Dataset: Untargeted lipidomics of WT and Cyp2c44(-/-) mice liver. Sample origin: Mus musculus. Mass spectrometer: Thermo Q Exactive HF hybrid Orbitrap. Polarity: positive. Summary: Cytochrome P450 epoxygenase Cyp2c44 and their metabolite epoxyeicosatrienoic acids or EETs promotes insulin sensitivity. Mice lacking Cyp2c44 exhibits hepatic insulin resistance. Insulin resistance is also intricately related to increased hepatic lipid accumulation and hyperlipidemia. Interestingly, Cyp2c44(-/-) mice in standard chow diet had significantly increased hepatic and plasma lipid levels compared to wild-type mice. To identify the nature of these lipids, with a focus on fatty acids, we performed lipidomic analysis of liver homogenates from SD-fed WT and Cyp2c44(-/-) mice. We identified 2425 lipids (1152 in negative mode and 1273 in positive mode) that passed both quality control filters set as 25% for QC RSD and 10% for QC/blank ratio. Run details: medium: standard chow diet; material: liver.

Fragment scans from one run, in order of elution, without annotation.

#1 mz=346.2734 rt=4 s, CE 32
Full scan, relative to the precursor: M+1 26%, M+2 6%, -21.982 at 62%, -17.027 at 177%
55.0544 [31], 67.0542 [51], 69.0697 [44]
79.0542 [33], 81.0697 [100], 91.0539 [30]
93.0698 [69], 95.0853 [71], 97.0644 [50]
105.0696 [35], 107.0855 [55], 109.1007 [48]
119.0846 [36], 121.1007 [46], 123.0801 [32]
135.1165 [30], 145.1005 [35], 329.2487 [58]

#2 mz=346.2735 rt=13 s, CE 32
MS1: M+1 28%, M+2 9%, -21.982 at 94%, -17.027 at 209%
55.0544 [42], 57.0699 [48], 67.0542 [82]
69.0697 [57], 81.0697 [100], 91.0540 [44]
93.0697 [79], 95.0853 [97], 97.0646 [41]
107.0854 [67], 109.1009 [60], 119.0856 [35]
121.1009 [59], 131.0852 [40], 133.1003 [36]
147.1168 [37], 217.1893 [41], 329.2475 [50]

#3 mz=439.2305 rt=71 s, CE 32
95.0856 [7], 97.0645 [6], 99.0438 [7]
109.1012 [5], 113.0599 [4], 123.0417 [12]
123.0800 [10], 134.0998 [4], 179.0677 [5]
181.0843 [6], 195.0993 [8], 209.0770 [5]
251.1236 [7], 267.1205 [10], 300.9720 [8]
309.1670 [6], 325.1631 [5], 439.2332 [100]

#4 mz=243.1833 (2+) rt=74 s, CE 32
57.0700 [3], 62.0600 [15], 81.0698 [12]
84.0807 [4], 85.0647 [5], 95.0853 [4]
97.0647 [4], 102.0912 [86], 123.1165 [29]
128.1065 [3], 193.1380 [24], 193.6394 [4]
202.1066 [6], 243.1826 [100], 302.1958 [43]
303.2000 [5], 345.2378 [7], 424.3051 [7]

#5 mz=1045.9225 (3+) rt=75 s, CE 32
287.1420 [3], 356.1625 [4], 374.1729 [1]
455.2308 [2], 889.8176 [2], 988.2332 [1]
1003.5660 [2], 1031.5669 [2], 1031.9106 [2]
1040.2555 [3], 1040.5826 [5], 1040.9139 [4]
1041.2523 [2], 1045.9136 [100], 1094.6525 [1]
1183.1591 [1], 1183.6537 [1], 1230.6274 [2]

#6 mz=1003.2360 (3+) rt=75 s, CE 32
287.1420 [3], 356.1621 [6], 455.2314 [4]
889.5000 [3], 889.8206 [4], 890.1507 [3]
965.5302 [3], 965.8621 [4], 966.1956 [4]
966.5677 [2], 997.5479 [3], 997.8903 [2]
998.2224 [3], 998.5519 [2], 998.8932 [2]
1003.2259 [100], 1004.8898 [4], 1119.6309 [3]

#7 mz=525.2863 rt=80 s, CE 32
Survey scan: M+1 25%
62.9818 [1], 84.0807 [1], 89.0597 [1]
90.9765 [1], 123.0418 [1], 184.9799 [1]
185.9590 [2], 202.9914 [1], 236.0303 [1]
237.1110 [1], 252.9685 [1], 253.0563 [2]
301.0011 [1], 321.9366 [1], 389.0300 [1]
525.2880 [100]

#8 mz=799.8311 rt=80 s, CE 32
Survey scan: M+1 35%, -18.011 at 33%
80.9477 [12], 90.9765 [87], 120.0033 [7]
158.9639 [57], 169.9858 [4], 202.9907 [9]
210.0505 [5], 216.9226 [23], 226.9512 [100]
242.9257 [6], 255.9780 [7], 300.9974 [4]
352.8974 [14], 362.9252 [23], 420.8832 [13]
430.9134 [19], 488.8715 [6], 624.8490 [4]

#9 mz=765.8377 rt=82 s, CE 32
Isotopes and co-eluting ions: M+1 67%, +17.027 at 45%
80.9478 [16], 90.9765 [83], 96.9218 [11]
104.1070 [8], 158.9640 [62], 202.9909 [13]
215.0027 [14], 216.9225 [20], 226.9513 [100]
232.8964 [10], 242.9253 [10], 277.1640 [9]
300.9987 [9], 352.8971 [12], 362.9271 [18]
420.8870 [11], 430.9106 [10], 624.5062 [13]

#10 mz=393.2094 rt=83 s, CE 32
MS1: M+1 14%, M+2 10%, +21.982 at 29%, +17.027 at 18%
84.0808 [1], 97.0647 [1], 112.1120 [1]
123.0803 [1], 129.1381 [1], 189.0128 [1]
191.0696 [1], 305.1352 [1], 325.1258 [1]
325.2113 [1], 393.2087 [100]

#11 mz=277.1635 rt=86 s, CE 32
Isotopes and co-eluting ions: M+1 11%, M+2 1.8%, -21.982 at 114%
277.1056 [3], 277.1631 [100], 277.2350 [1]

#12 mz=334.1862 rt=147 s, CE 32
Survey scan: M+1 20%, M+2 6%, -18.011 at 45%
55.0543 [15], 59.0492 [15], 69.0698 [24]
81.0697 [20], 95.0853 [25], 97.0647 [100]
99.0439 [57], 101.0596 [54], 109.0647 [28]
111.0439 [20], 111.0803 [20], 113.0594 [51]
115.0750 [35], 123.0800 [34], 131.0701 [20]
149.0593 [19], 157.0856 [31], 169.0856 [24]

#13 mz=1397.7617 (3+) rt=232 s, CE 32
872.4533 [57], 985.5289 [51], 1316.2208 [32]
1397.7468 [63], 1530.3503 [33], 1530.8217 [74]
1531.3248 [37], 1603.8464 [43], 1604.3531 [100]
1604.8575 [79], 1605.3601 [63], 1660.3940 [35]
1660.9092 [56], 1661.4110 [50], 1696.4115 [48]
1696.9233 [61], 1697.4004 [46], 1753.9625 [33]

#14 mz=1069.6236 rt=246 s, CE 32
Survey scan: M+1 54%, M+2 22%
86.0963 [16], 104.1067 [2], 124.9996 [9]
184.0728 [100], 184.1118 [1], 526.3305 [2]
544.3381 [60], 545.3390 [1]

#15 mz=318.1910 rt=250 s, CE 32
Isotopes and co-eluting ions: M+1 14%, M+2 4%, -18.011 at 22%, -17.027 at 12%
55.0544 [14], 59.0492 [15], 60.0444 [25]
69.0698 [23], 95.0854 [31], 97.0646 [100]
99.0439 [93], 101.0595 [45], 109.0647 [19]
109.1011 [17], 111.0803 [18], 113.0594 [42]
115.0750 [42], 123.0801 [33], 137.0957 [21]
157.0857 [36], 283.1528 [20], 301.1637 [42]

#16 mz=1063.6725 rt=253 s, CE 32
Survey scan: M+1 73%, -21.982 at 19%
86.0963 [17], 104.1068 [3], 124.9995 [10]
184.0728 [100], 520.3386 [9], 544.3380 [9]
1063.6716 [48]

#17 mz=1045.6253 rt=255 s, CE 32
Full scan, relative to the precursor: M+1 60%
86.0963 [14], 104.1069 [2], 124.9995 [8]
184.0728 [100], 502.3276 [2], 520.3385 [59]
521.3420 [2]

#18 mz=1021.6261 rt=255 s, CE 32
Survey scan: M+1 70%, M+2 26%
86.0963 [15], 104.1070 [2], 124.9995 [8]
184.0728 [100], 184.1118 [1], 502.3268 [2]
520.3385 [57], 521.3405 [2]

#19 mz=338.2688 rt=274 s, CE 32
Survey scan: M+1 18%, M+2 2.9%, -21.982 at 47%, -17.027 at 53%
55.0543 [32], 67.0542 [49], 69.0698 [41]
79.0541 [34], 81.0698 [63], 91.0540 [29]
93.0697 [69], 95.0854 [66], 101.0596 [53]
107.0854 [63], 109.1010 [66], 111.0437 [35]
121.1009 [60], 123.0804 [30], 135.1164 [33]
177.1635 [80], 285.2210 [34], 303.2314 [100]

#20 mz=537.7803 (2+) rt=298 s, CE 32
104.1068 [12], 135.0801 [12], 183.0819 [13]
184.0728 [15], 184.0901 [8], 185.0976 [8]
246.5986 [13], 247.1005 [5], 251.0410 [5]
310.1152 [10], 434.1241 [7], 442.2596 [11]
450.1184 [4], 450.2548 [8], 508.2436 [7]
515.7844 [12], 516.2860 [8], 537.7795 [100]

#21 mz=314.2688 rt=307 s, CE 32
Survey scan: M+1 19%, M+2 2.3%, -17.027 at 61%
57.0700 [30], 67.0542 [8], 69.0698 [11]
71.0854 [20], 79.0541 [8], 81.0698 [13]
83.0854 [10], 85.1011 [14], 95.0853 [21]
97.0649 [7], 109.1009 [15], 121.1007 [7]
183.1740 [11], 251.2365 [13], 279.2312 [36]
296.2941 [9], 297.2422 [100], 297.2771 [7]

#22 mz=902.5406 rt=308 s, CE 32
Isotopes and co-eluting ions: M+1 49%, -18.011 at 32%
71.0728 [2], 86.0963 [22], 98.9843 [1]
104.1069 [4], 124.9996 [13], 184.0729 [100]
185.0764 [3], 478.3274 [1], 496.3375 [1]
848.5089 [1], 866.5177 [4], 884.5284 [9]
902.5388 [35]

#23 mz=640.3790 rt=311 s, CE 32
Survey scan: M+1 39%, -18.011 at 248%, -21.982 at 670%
60.0808 [4], 86.0963 [18], 95.0855 [3]
109.1008 [3], 123.0803 [4], 124.9995 [9]
148.0067 [4], 159.0777 [5], 164.0008 [5]
184.0729 [100], 191.9960 [11], 192.0561 [26]
251.0682 [4], 299.0815 [5], 412.2913 [3]
553.3058 [21], 622.3720 [13], 640.3780 [95]

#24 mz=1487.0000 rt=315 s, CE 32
104.1068 [41], 124.9995 [6], 184.0728 [59]
258.1083 [1], 313.2734 [1], 478.3280 [9]
496.3384 [41], 599.4390 [2], 991.6720 [100]
992.6736 [4], 1486.9998 [3]

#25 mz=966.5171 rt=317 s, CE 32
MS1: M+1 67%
71.0729 [2], 86.0963 [21], 98.9840 [1]
104.1068 [3], 124.9995 [12], 184.0332 [1]
184.0728 [100], 632.3915 [7], 646.4065 [3]
675.4103 [1], 704.4128 [2], 848.4533 [2]
966.5170 [25]

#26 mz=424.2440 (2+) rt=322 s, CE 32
60.0808 [12], 93.0699 [6], 111.0803 [5]
127.0322 [12], 135.0801 [36], 184.0900 [7]
185.0977 [9], 186.1056 [11], 226.0644 [7]
229.0878 [5], 230.0956 [7], 251.0413 [7]
296.1246 [9], 310.1150 [16], 326.1107 [12]
402.2484 [10], 424.2438 [100], 457.1683 [17]

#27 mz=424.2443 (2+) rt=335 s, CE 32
60.0808 [12], 93.0697 [6], 127.0321 [9]
135.0800 [24], 177.0822 [4], 183.0819 [7]
184.0895 [7], 184.5936 [7], 185.0975 [11]
186.1054 [13], 226.0644 [5], 229.0874 [4]
230.0959 [6], 310.1150 [9], 326.1097 [6]
354.1048 [4], 402.2482 [8], 424.2441 [100]

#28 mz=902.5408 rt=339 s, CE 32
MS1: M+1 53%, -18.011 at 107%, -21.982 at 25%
71.0729 [2], 86.0963 [20], 98.9839 [1]
104.1069 [3], 124.9995 [12], 184.0335 [1]
184.0728 [100], 185.0761 [2], 784.4753 [1]
866.5192 [3], 884.5295 [6], 902.5400 [27]

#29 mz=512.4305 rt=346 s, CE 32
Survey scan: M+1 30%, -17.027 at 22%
57.0700 [29], 69.0698 [69], 81.0698 [37]
83.0854 [45], 86.0962 [29], 95.0854 [68]
97.1010 [26], 104.1068 [29], 109.1010 [92]
121.1010 [32], 123.0801 [47], 123.1166 [69]
137.1324 [27], 151.1479 [29], 184.0729 [38]
459.3824 [64], 477.3936 [100], 495.4043 [78]

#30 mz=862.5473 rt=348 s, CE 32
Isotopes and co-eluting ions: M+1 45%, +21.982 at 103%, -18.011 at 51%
60.0808 [4], 71.0728 [2], 86.0963 [22]
98.9841 [1], 104.1068 [3], 124.9996 [12]
184.0347 [1], 184.0438 [1], 184.0729 [100]
185.0764 [2], 478.3283 [2], 744.4464 [1]
826.5250 [2], 844.5323 [6], 862.5439 [32]

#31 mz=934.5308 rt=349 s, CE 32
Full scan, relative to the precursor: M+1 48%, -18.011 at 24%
71.0727 [2], 86.0963 [20], 98.9839 [1]
104.1067 [2], 124.9995 [11], 184.0728 [100]
185.0758 [1], 580.3614 [1], 672.4236 [5]
686.4388 [5], 744.4475 [1], 916.5272 [1]
934.5288 [20]

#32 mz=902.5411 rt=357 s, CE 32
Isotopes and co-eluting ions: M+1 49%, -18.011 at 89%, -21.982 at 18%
71.0728 [2], 86.0963 [21], 98.9839 [1]
104.1068 [3], 124.9995 [12], 184.0728 [100]
185.0766 [2], 784.4769 [1], 866.5150 [1]
884.5292 [5], 902.5401 [23]

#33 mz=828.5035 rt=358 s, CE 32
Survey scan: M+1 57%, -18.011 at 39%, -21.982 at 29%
60.0808 [4], 67.0541 [2], 71.0855 [2]
79.0541 [2], 81.0698 [3], 86.0963 [23]
91.0542 [2], 95.0854 [2], 104.1067 [3]
109.1010 [2], 124.9995 [13], 184.0728 [100]
313.2732 [6], 651.4615 [2], 669.4720 [4]
687.4810 [3], 792.4807 [4], 810.4996 [8]

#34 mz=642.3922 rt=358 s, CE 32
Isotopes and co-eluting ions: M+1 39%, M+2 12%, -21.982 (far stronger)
148.0064 [5], 149.0142 [2], 159.0778 [8]
164.0011 [8], 165.0090 [3], 191.9960 [15]
192.0561 [36], 251.0694 [6], 283.0876 [2]
299.0821 [6], 414.3098 [5], 501.3570 [3]
539.3272 [2], 555.3221 [41], 556.3229 [2]
568.3544 [5], 583.3159 [2], 642.3912 [100]

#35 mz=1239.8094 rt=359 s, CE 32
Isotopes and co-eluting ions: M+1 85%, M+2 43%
99.0135 [1], 125.0166 [1], 126.0243 [15]
127.0324 [2], 135.0801 [2], 157.0665 [2]
170.0742 [1], 185.0977 [100], 186.1049 [3]
229.0877 [2], 517.3464 [1], 576.4188 [28]
577.4224 [1], 620.4094 [81], 621.4129 [4]
1239.8110 [3]

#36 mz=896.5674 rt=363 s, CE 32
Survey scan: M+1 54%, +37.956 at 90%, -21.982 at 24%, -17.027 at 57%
71.0728 [2], 86.0963 [21], 98.9839 [1]
104.1068 [3], 124.9995 [13], 184.0728 [100]
185.0765 [3], 860.5411 [2], 878.5543 [7]
896.5631 [34]

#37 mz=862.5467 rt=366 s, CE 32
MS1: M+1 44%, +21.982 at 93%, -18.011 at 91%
60.0808 [4], 71.0728 [2], 86.0963 [22]
98.9840 [1], 104.1068 [3], 124.9995 [12]
184.0437 [1], 184.0729 [100], 185.0765 [3]
679.4578 [3], 803.4409 [1], 826.5258 [3]
844.5396 [7], 862.5425 [30]

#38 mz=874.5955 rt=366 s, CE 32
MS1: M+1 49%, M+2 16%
67.0542 [3], 71.0729 [5], 71.0853 [5]
86.0963 [43], 95.0854 [5], 104.1069 [4]
124.9996 [13], 146.9815 [31], 184.0729 [100]
185.0766 [9], 186.0780 [3], 341.3050 [12]
487.2788 [22], 546.3517 [71], 547.3546 [4]
691.4547 [33], 815.4479 [7], 856.5612 [7]

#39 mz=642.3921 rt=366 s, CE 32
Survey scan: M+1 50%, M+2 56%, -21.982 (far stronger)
69.0698 [2], 95.0854 [2], 109.1012 [2]
159.0781 [3], 164.0011 [3], 184.0735 [2]
191.9960 [4], 192.0564 [10], 251.0683 [2]
299.0822 [2], 300.9950 [4], 414.3106 [2]
501.3574 [4], 539.3294 [5], 555.3223 [75]
556.3290 [3], 568.3538 [21], 642.3912 [100]

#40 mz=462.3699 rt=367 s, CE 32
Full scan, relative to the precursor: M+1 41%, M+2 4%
60.0808 [4], 86.0963 [17], 124.9995 [12]
184.0728 [100], 462.3645 [4]

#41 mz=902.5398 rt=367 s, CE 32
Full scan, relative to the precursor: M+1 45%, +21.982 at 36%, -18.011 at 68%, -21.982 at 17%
71.0728 [2], 86.0962 [20], 98.9840 [1]
104.1068 [2], 124.9995 [10], 184.0728 [100]
185.0765 [2], 719.4814 [3], 784.4771 [3]
798.4918 [1], 884.5297 [4], 902.5414 [26]

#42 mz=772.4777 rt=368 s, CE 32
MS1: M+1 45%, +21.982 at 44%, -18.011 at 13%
57.0700 [1], 60.0809 [4], 67.0542 [1]
71.0728 [2], 81.0698 [2], 86.0963 [25]
95.0853 [2], 104.1067 [2], 124.9996 [12]
184.0728 [100], 185.0763 [2], 313.2743 [1]
506.3594 [10], 589.3757 [2], 595.4307 [1]
613.4656 [1], 754.4827 [3], 772.4756 [24]

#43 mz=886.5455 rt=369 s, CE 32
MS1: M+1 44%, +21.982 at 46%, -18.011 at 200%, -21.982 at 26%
71.0728 [2], 86.0963 [25], 98.9839 [1]
104.1069 [3], 124.9995 [13], 184.0728 [100]
185.0760 [2], 703.4750 [10], 827.4639 [4]
832.5105 [1], 850.5228 [4], 868.5334 [7]
886.5411 [41]

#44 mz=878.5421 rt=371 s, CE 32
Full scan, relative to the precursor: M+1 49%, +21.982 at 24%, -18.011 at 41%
71.0729 [2], 86.0963 [20], 98.9838 [1]
104.1069 [2], 124.9996 [12], 184.0729 [100]
185.0764 [2], 478.3279 [2], 646.4087 [1]
689.4250 [1], 695.4792 [3], 718.4292 [4]
860.5385 [3], 878.5450 [28]

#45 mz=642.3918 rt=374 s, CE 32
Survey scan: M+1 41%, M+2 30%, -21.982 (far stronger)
148.0062 [4], 159.0778 [9], 164.0012 [13]
165.0090 [4], 191.0475 [4], 191.9956 [7]
192.0562 [43], 207.0798 [3], 251.0699 [2]
283.0878 [2], 299.0826 [8], 300.9923 [3]
413.3030 [3], 414.3098 [8], 539.3252 [4]
555.3226 [54], 556.3251 [2], 642.3915 [100]

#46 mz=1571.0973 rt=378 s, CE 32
116.4095 [3], 116.4201 [1], 124.9995 [7]
184.0729 [63], 258.1098 [1], 300.9991 [2]
341.3044 [2], 506.3595 [9], 524.3699 [37]
525.3751 [1], 627.4719 [2], 1047.7347 [100]
1048.7329 [6], 1571.0931 [4]

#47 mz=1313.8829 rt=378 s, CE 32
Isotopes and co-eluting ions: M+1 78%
98.9839 [1], 104.1068 [13], 124.9996 [9]
145.9805 [2], 145.9946 [1], 184.0729 [100]
185.0762 [2], 213.2388 [2], 506.3621 [1]
524.3699 [10], 525.3757 [1], 790.5252 [14]
791.5269 [1], 1313.8857 [57]

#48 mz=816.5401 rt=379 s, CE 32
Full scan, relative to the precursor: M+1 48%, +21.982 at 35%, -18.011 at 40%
60.0808 [4], 71.0729 [2], 86.0963 [21]
98.9839 [1], 104.1069 [3], 124.9996 [12]
184.0729 [100], 184.1118 [1], 185.0763 [1]
798.5323 [1], 816.5395 [28]

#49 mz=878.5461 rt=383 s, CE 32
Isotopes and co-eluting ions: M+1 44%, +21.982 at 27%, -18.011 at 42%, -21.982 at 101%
71.0729 [2], 86.0963 [23], 98.9838 [1]
104.1068 [2], 124.9995 [11], 184.0728 [100]
185.0766 [2], 646.4081 [5], 660.4225 [2]
694.4760 [1], 695.4829 [16], 696.4898 [1]
718.4318 [1], 819.4732 [4], 860.5407 [3]
878.5466 [41]

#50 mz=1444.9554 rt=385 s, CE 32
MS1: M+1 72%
155.0100 [2], 184.0730 [2], 213.1604 [2]
216.0628 [2], 310.3097 [5], 341.3045 [44]
342.3081 [2], 421.2705 [4], 464.3129 [7]
482.3230 [100], 483.3290 [3], 963.6410 [12]
964.6380 [1]

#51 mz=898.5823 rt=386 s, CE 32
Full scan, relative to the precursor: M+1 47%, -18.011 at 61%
71.0729 [2], 86.0963 [21], 98.9841 [1]
104.1068 [3], 124.9996 [13], 184.0335 [1]
184.0729 [100], 185.0769 [3], 862.5592 [3]
880.5695 [9], 898.5798 [32]

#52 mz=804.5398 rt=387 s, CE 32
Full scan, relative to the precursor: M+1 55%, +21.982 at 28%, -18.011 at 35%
60.0808 [4], 71.0730 [1], 86.0963 [20]
98.9840 [1], 104.1068 [3], 124.9995 [12]
184.0729 [100], 185.0767 [2], 313.2725 [2]
786.5267 [4], 804.5371 [25]

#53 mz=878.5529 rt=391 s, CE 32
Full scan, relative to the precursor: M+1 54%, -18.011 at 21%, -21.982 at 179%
71.0729 [2], 86.0963 [21], 104.1068 [2]
124.9995 [11], 184.0728 [100], 185.0767 [1]
594.3751 [1], 646.4086 [4], 660.4274 [1]
695.4847 [13], 819.4744 [3], 860.5405 [3]
878.5507 [43]

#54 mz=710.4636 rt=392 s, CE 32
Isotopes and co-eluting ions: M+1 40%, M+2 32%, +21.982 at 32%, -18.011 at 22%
60.0808 [4], 67.0539 [1], 69.0695 [1]
71.0728 [2], 86.0963 [23], 95.0852 [1]
98.9836 [1], 104.1069 [2], 109.1014 [1]
124.9995 [11], 146.9815 [4], 184.0728 [100]
185.0763 [1], 527.3695 [8], 651.3621 [2]
710.4584 [45]

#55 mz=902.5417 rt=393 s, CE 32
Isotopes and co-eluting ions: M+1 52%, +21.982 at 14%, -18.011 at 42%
71.0729 [2], 86.0963 [23], 95.0854 [1]
98.9840 [1], 104.1069 [2], 124.9995 [12]
146.9816 [1], 184.0729 [100], 184.1115 [1]
185.0761 [2], 712.4557 [7], 719.4854 [11]
726.4717 [4], 843.4755 [3], 884.5546 [2]
902.5459 [30]

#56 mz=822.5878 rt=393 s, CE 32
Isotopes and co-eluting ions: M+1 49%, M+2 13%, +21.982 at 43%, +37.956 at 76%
60.0808 [4], 71.0729 [2], 86.0963 [22]
98.9840 [1], 104.1068 [2], 124.9995 [11]
184.0440 [1], 184.0728 [100], 185.0764 [2]
639.4487 [2], 650.4393 [1], 704.4882 [1]
804.5344 [2], 822.5822 [18]

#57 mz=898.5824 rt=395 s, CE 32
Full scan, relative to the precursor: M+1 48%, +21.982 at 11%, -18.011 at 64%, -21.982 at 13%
71.0728 [2], 86.0963 [22], 98.9839 [1]
104.1068 [3], 124.9995 [13], 184.0728 [100]
185.0764 [3], 862.5609 [2], 880.5699 [9]
898.5796 [33]

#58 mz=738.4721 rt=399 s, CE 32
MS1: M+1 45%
57.0699 [1], 60.0808 [4], 69.0696 [1]
71.0728 [2], 86.0963 [20], 95.0854 [2]
104.1069 [2], 109.1008 [1], 124.9995 [12]
184.0729 [100], 184.1116 [1], 185.0762 [1]
597.4483 [2], 738.4715 [36]

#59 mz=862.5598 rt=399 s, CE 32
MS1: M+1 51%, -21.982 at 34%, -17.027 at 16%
60.0808 [4], 71.0728 [2], 86.0963 [20]
98.9838 [1], 104.1068 [2], 124.9995 [12]
184.0728 [100], 185.0763 [2], 679.4823 [2]
804.5223 [1], 844.5489 [7], 862.5579 [26]

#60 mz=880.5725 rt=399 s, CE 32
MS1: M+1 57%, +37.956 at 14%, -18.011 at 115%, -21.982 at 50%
71.0729 [2], 86.0963 [22], 98.9841 [1]
104.1069 [3], 124.9995 [13], 184.0728 [100]
184.1122 [1], 185.0762 [3], 697.4930 [3]
844.5502 [1], 862.5589 [7], 880.5679 [37]

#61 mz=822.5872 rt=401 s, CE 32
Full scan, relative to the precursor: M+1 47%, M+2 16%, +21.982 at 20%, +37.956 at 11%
60.0808 [4], 71.0728 [1], 86.0963 [20]
104.1068 [2], 124.9995 [12], 184.0728 [100]
185.0763 [1], 639.4551 [1], 650.4393 [1]
704.4859 [2], 804.5362 [2], 822.5826 [22]

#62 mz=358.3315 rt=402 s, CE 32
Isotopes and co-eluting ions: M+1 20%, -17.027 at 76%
57.0700 [20], 67.0542 [11], 69.0699 [12]
71.0855 [18], 81.0698 [22], 83.0854 [15]
88.0755 [17], 95.0853 [22], 97.0649 [12]
97.1011 [14], 109.1009 [17], 123.1166 [11]
245.2255 [10], 263.2358 [15], 281.2470 [13]
299.2576 [100], 341.3046 [60], 358.3279 [69]

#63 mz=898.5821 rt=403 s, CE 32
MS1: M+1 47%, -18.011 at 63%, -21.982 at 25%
71.0728 [2], 86.0963 [23], 98.9840 [2]
104.1069 [3], 124.9995 [13], 184.0728 [100]
185.0766 [2], 862.5596 [1], 880.5708 [8]
898.5806 [37]

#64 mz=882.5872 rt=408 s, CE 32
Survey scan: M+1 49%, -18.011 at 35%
71.0729 [2], 86.0963 [20], 95.0854 [1]
98.9841 [1], 104.1068 [3], 124.9995 [11]
184.0339 [1], 184.0728 [100], 185.0764 [3]
341.3041 [1], 697.5056 [2], 846.5667 [2]
864.5762 [9], 882.5853 [31]

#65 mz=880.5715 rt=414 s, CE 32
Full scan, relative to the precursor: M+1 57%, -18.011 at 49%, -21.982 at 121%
71.0728 [2], 86.0962 [22], 98.9839 [1]
104.1068 [3], 124.9995 [13], 184.0338 [1]
184.0728 [100], 185.0762 [2], 697.5020 [2]
844.5473 [1], 862.5607 [5], 880.5699 [33]

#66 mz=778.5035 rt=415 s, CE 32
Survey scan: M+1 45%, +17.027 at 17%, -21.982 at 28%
60.0808 [5], 71.0728 [2], 81.0698 [1]
86.0963 [21], 91.0539 [1], 104.1068 [2]
124.9995 [12], 184.0728 [100], 184.1120 [1]
185.0765 [1], 619.4832 [1], 637.4854 [3]
778.5027 [27]

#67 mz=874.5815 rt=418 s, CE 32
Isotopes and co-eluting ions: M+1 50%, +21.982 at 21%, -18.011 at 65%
71.0728 [2], 86.0963 [24], 98.9839 [1]
104.1068 [3], 124.9996 [13], 184.0728 [100]
185.0764 [2], 506.3586 [3], 838.5590 [1]
856.5696 [4], 874.5820 [39]

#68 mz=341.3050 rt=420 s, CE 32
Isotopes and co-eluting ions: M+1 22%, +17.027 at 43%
57.0700 [28], 67.0541 [21], 69.0698 [18]
71.0855 [20], 81.0698 [39], 83.0854 [22]
85.1011 [11], 95.0854 [49], 97.1011 [17]
109.1011 [28], 123.1166 [18], 235.2420 [10]
239.2365 [14], 245.2262 [25], 263.2367 [58]
281.2470 [41], 299.2582 [16], 341.3087 [100]

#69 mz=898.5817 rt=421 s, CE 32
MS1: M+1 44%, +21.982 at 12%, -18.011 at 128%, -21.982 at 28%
71.0729 [2], 86.0963 [26], 98.9839 [1]
104.1069 [3], 124.9995 [13], 184.0729 [100]
185.0764 [2], 506.3601 [2], 681.5045 [2]
715.5106 [4], 839.5016 [1], 862.5615 [1]
864.5742 [1], 880.5714 [6], 898.5811 [39]

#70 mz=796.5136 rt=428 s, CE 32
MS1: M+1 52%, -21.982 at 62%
57.0700 [2], 60.0809 [4], 67.0541 [2]
79.0542 [2], 81.0697 [3], 86.0963 [21]
91.0542 [2], 95.0854 [2], 104.1068 [2]
105.0701 [2], 124.9996 [11], 131.0852 [2]
184.0729 [100], 313.2739 [3], 637.4827 [7]
655.4936 [4], 720.4615 [2], 778.5223 [8]

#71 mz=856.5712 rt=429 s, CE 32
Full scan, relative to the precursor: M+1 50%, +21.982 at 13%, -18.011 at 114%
60.0808 [4], 71.0728 [2], 86.0963 [23]
98.9841 [1], 104.1068 [3], 124.9995 [13]
184.0728 [100], 185.0763 [2], 838.5573 [2]
856.5702 [37]

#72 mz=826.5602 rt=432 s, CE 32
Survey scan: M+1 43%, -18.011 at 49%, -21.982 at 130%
60.0808 [5], 71.0728 [2], 86.0963 [22]
98.9840 [1], 104.1069 [2], 124.9995 [13]
184.0335 [1], 184.0728 [100], 185.0764 [3]
186.0770 [1], 790.5431 [2], 808.5511 [8]

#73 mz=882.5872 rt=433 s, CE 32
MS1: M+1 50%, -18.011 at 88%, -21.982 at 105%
71.0728 [2], 86.0963 [20], 98.9841 [1]
104.1068 [3], 124.9995 [12], 184.0728 [100]
185.0762 [2], 864.5760 [6], 882.5856 [36]

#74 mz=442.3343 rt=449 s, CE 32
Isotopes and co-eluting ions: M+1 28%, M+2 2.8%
93.0698 [6], 111.0261 [100], 127.0573 [25]
169.0678 [48]
